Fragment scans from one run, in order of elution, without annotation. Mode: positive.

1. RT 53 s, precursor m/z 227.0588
	peak 84.960 I=0.46
	peak 96.081 I=1.00
	peak 114.092 I=0.60
	peak 174.881 I=0.31
	peak 209.164 I=0.77

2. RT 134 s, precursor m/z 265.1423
	peak 71.050 I=0.06
	peak 83.921 I=0.07
	peak 90.127 I=0.06
	peak 99.044 I=0.09
	peak 101.060 I=0.07
	peak 102.091 I=0.15
	peak 122.071 I=0.22
	peak 123.118 I=0.07
	peak 147.080 I=0.10
	peak 151.077 I=0.06
	peak 161.095 I=0.08
	peak 205.123 I=0.17
	peak 207.101 I=0.08
	peak 247.132 I=0.07
	peak 265.142 I=1.00

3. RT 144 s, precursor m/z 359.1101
	peak 64.068 I=0.05
	peak 70.040 I=0.06
	peak 162.029 I=0.21
	peak 166.791 I=0.06
	peak 359.110 I=1.00

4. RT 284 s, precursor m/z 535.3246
	peak 83.049 I=0.11
	peak 93.070 I=0.12
	peak 109.101 I=0.10
	peak 121.064 I=0.09
	peak 125.096 I=0.13
	peak 145.101 I=0.10
	peak 149.095 I=0.08
	peak 151.112 I=0.08
	peak 163.111 I=0.10
	peak 191.105 I=0.12
	peak 193.121 I=0.09
	peak 227.127 I=0.11
	peak 249.147 I=0.08
	peak 251.125 I=0.11
	peak 275.126 I=0.12
	peak 309.168 I=0.11
	peak 333.203 I=0.08
	peak 335.184 I=0.09
	peak 379.207 I=0.12
	peak 393.226 I=0.09
	peak 477.285 I=0.10
	peak 535.330 I=1.00

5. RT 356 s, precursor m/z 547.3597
	peak 69.070 I=0.05
	peak 71.049 I=0.09
	peak 81.070 I=0.08
	peak 87.044 I=0.05
	peak 89.060 I=0.12
	peak 95.085 I=0.06
	peak 97.101 I=0.13
	peak 107.085 I=0.11
	peak 120.089 I=0.05
	peak 125.096 I=0.19
	peak 145.101 I=0.06
	peak 189.111 I=0.12
	peak 355.840 I=0.07
	peak 387.235 I=0.07
	peak 547.365 I=1.00

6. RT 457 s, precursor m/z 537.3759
	peak 57.070 I=0.09
	peak 67.055 I=0.10
	peak 71.086 I=0.13
	peak 73.048 I=0.08
	peak 79.055 I=0.07
	peak 81.070 I=0.26
	peak 83.086 I=0.16
	peak 89.060 I=0.17
	peak 93.069 I=0.10
	peak 95.085 I=0.07
	peak 97.101 I=0.09
	peak 109.101 I=0.08
	peak 121.102 I=0.09
	peak 125.096 I=0.13
	peak 135.081 I=0.08
	peak 147.159 I=0.09
	peak 261.814 I=0.08
	peak 321.239 I=0.09
	peak 491.527 I=0.09
	peak 537.380 I=1.00

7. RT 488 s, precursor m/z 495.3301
	peak 57.070 I=0.11
	peak 81.070 I=0.15
	peak 83.086 I=0.07
	peak 93.070 I=0.08
	peak 95.085 I=0.11
	peak 97.065 I=0.09
	peak 103.859 I=0.08
	peak 109.101 I=0.10
	peak 127.112 I=0.08
	peak 183.062 I=0.15
	peak 313.272 I=0.09
	peak 360.916 I=0.07
	peak 495.331 I=1.00

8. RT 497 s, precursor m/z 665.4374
	peak 67.054 I=0.05
	peak 95.085 I=0.11
	peak 103.882 I=0.05
	peak 109.101 I=0.06
	peak 117.100 I=0.05
	peak 156.905 I=0.06
	peak 211.094 I=0.14
	peak 477.332 I=0.17
	peak 665.438 I=1.00

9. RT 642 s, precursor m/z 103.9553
	peak 55.513 I=0.03
	peak 62.929 I=1.00
	peak 91.192 I=0.04

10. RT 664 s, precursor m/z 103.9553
	peak 62.929 I=1.00
	peak 83.281 I=0.03
	peak 91.362 I=0.03

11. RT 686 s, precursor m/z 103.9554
	peak 50.082 I=0.02
	peak 58.887 I=0.02
	peak 59.142 I=0.02
	peak 62.929 I=1.00
	peak 67.301 I=0.02
	peak 70.241 I=0.02
	peak 103.955 I=0.03

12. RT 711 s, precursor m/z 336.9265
	peak 64.978 I=1.00
	peak 90.977 I=0.02
	peak 200.952 I=0.16

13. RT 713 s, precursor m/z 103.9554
	peak 58.066 I=0.02
	peak 60.081 I=0.04
	peak 62.929 I=1.00
	peak 97.008 I=0.03
	peak 103.956 I=0.01

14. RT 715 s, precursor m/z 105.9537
	peak 60.987 I=0.06
	peak 64.928 I=0.77
	peak 78.997 I=0.13
	peak 96.052 I=0.01
	peak 97.008 I=1.00
	peak 99.003 I=0.10

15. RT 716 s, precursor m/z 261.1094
	peak 50.018 I=0.08
	peak 90.977 I=0.40
	peak 256.887 I=0.13
	peak 261.109 I=1.00

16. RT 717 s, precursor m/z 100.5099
	peak 55.055 I=0.01
	peak 57.935 I=0.32
	peak 58.066 I=0.01
	peak 58.933 I=0.02
	peak 58.943 I=0.11
	peak 59.061 I=0.08
	peak 59.931 I=1.00
	peak 60.045 I=0.01
	peak 72.081 I=0.01
	peak 72.937 I=0.17
	peak 74.935 I=0.02
	peak 75.946 I=0.16
	peak 84.946 I=0.01
	peak 88.004 I=0.02
	peak 89.002 I=0.25
	peak 90.948 I=0.10
	peak 93.956 I=0.15
	peak 98.007 I=0.14
	peak 98.961 I=0.03

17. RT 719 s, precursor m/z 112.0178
	peak 59.931 I=0.01
	peak 70.942 I=1.00
	peak 71.929 I=0.01
	peak 71.940 I=0.06
	peak 72.937 I=0.01
	peak 79.997 I=0.02
	peak 88.004 I=0.07
	peak 88.952 I=0.57
	peak 89.002 I=0.63
	peak 89.951 I=0.01
	peak 97.009 I=0.03
	peak 98.007 I=0.30
	peak 106.963 I=0.14
	peak 107.012 I=0.01

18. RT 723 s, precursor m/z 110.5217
	peak 72.937 I=0.06
	peak 77.999 I=0.15
	peak 87.004 I=1.00
	peak 88.004 I=0.09
	peak 90.948 I=0.04
	peak 96.009 I=0.06
	peak 97.009 I=0.04
	peak 108.958 I=0.02

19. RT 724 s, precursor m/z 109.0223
	peak 51.940 I=0.02
	peak 67.055 I=0.01
	peak 67.935 I=1.00
	peak 68.935 I=0.03
	peak 68.943 I=0.06
	peak 70.942 I=0.01
	peak 72.937 I=0.09
	peak 74.998 I=0.01
	peak 77.001 I=0.05
	peak 77.999 I=0.10
	peak 85.946 I=0.05
	peak 86.006 I=0.50
	peak 87.004 I=0.76
	peak 88.952 I=0.01
	peak 90.948 I=0.07
	peak 95.012 I=0.04
	peak 96.009 I=0.09
	peak 103.956 I=0.03

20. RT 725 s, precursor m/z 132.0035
	peak 60.081 I=0.02
	peak 62.929 I=0.28
	peak 72.937 I=1.00
	peak 73.029 I=0.05
	peak 78.999 I=0.02
	peak 88.004 I=0.37
	peak 89.002 I=0.15
	peak 90.903 I=0.21
	peak 90.948 I=0.58
	peak 97.009 I=0.24
	peak 98.007 I=0.09
	peak 99.003 I=0.25
	peak 100.024 I=0.02
	peak 103.956 I=0.02
	peak 108.914 I=0.02
	peak 108.958 I=0.16
	peak 113.964 I=0.61
	peak 115.964 I=0.07
	peak 117.959 I=0.03
	peak 121.966 I=0.25
	peak 122.019 I=0.47
	peak 126.924 I=0.02

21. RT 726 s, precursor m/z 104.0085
	peak 58.066 I=0.02
	peak 60.987 I=0.06
	peak 62.929 I=0.29
	peak 78.997 I=0.16
	peak 97.008 I=1.00
	peak 99.003 I=0.08

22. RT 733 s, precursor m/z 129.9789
	peak 70.942 I=0.12
	peak 71.929 I=0.06
	peak 72.937 I=0.02
	peak 77.999 I=0.13
	peak 78.997 I=0.02
	peak 84.081 I=0.01
	peak 86.006 I=0.05
	peak 87.004 I=1.00
	peak 88.952 I=0.17
	peak 89.940 I=0.03
	peak 90.947 I=0.02
	peak 96.009 I=0.13
	peak 97.008 I=0.18
	peak 106.963 I=0.04
	peak 107.950 I=0.07
	peak 111.968 I=0.07
	peak 113.964 I=0.31
	peak 118.967 I=0.02
	peak 120.024 I=0.05
	peak 124.974 I=0.02
	peak 125.961 I=0.09
	peak 129.979 I=0.05

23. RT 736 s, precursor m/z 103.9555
	peak 58.066 I=0.06
	peak 60.987 I=0.07
	peak 62.929 I=0.15
	peak 78.997 I=0.17
	peak 97.008 I=1.00
	peak 99.003 I=0.07

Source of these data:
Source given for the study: environmental samples
Instrument: Q Exactive
Preparation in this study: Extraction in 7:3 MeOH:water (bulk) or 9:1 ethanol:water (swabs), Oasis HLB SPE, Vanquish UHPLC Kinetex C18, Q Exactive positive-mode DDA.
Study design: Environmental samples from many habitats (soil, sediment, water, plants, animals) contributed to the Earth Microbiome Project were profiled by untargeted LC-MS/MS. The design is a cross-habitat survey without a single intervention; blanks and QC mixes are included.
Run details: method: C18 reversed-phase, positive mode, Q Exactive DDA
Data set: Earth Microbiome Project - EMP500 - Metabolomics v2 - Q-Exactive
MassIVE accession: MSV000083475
